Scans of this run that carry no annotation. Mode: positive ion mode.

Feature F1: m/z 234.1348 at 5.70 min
strong (>30%): 102.9981 109.9199 111.0785 116.9918 118.9203 129.0628 134.0928 134.8915 136.9236 137.9314 145.0965 147.0366 159.1010
medium (5-30%): 102.0097 107.9012 150.0905 154.0588 156.0526

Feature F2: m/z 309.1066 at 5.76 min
strong (>30%): 100.0085 100.9545 106.9510 110.9847 120.9233 121.0685 123.0755 130.0734 135.9820 136.9250 139.9683 145.0517 152.8994 162.8711 172.1090 192.1031 196.1322 197.1345

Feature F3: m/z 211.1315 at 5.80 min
strong (>30%): 104.0476 105.0674 105.9593 107.0449 115.0745 117.0736 122.9470 127.0219 129.0771 130.9379 133.0110 133.9114 137.0571 138.0881 139.0733 140.0415 142.0506 143.0804

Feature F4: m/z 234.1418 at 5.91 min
strong (>30%): 134.8892 158.0949
medium (5-30%): 107.0720 111.0799 114.9960 116.9910 117.0585 118.0630 118.9192 119.0710 123.0816 131.0703 132.0750 133.0130 143.0692 144.0802 159.0957 160.1133

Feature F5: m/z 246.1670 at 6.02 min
strong (>30%): 100.9267 105.0711 107.0849 109.0740 122.1001 123.0793 134.0056 160.8332 163.9644
medium (5-30%): 105.9489 120.0925 125.0581 134.8905 144.9191 145.0579 147.0848 151.0476 172.0977

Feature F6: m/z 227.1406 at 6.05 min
strong (>30%): 100.9254 100.9535 104.0574 105.0734 109.0669 115.0532 118.0886 122.9389 122.9629 123.0859 134.8883 215.0638
medium (5-30%): 107.0464 117.0719 119.0851 146.0975 149.0908 174.8998

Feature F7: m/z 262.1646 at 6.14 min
strong (>30%): 101.0137 103.9111 105.0283 105.0682 106.0693 109.0656 113.0575 113.0863 115.9514 115.9823 116.9750 121.0884 122.9114 134.9074 136.0664 152.0463 160.0680 161.0199

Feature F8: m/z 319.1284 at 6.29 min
strong (>30%): 100.9306 109.0689 121.0469 129.0737 134.0567 151.0337 154.0565 162.0586 169.0851 173.1113 197.0667 198.0786 212.0923 213.0923 226.0782 226.1033 227.1307 241.0880

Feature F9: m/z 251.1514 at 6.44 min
strong (>30%): 100.9300 100.9608 102.9769 105.0653 105.1072 111.0410 116.0570 116.9978 117.0769 123.0760 133.0872 134.8864 143.0852 146.0848 149.0787 151.9301 170.0726 194.1047

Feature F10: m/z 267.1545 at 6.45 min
strong (>30%): 105.0650 107.0851 109.0683 116.9884 119.0808 120.0858 122.9059 123.0789 132.9343 133.1064 150.9063 187.1127
medium (5-30%): 113.0782 119.0011 122.0202 124.0539 125.0501 163.1281

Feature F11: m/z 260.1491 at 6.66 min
strong (>30%): 101.0556 105.0651 106.0731 109.0800 111.0698 113.0589 113.9707 114.0460 121.9449 123.0753 131.0127 132.9021 140.9548 146.9543 147.0596 165.0691 190.0553 214.0789

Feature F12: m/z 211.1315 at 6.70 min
strong (>30%): 105.0726 109.0636 115.0559 117.0654 122.0524 130.0587 131.9285
medium (5-30%): 120.0799 131.0800 131.0999 144.0408 147.8918 149.0253 152.0408 154.0598 166.0304 167.0764 186.0488

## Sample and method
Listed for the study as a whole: rat, mouse
Acquired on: 6530 QTOF/MS
Preparation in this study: Plasma samples from orally dosed animals analysed by LC-MS/MS on an Agilent 6530 QTOF.
Sample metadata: time: 2 h; material: plasma
Study: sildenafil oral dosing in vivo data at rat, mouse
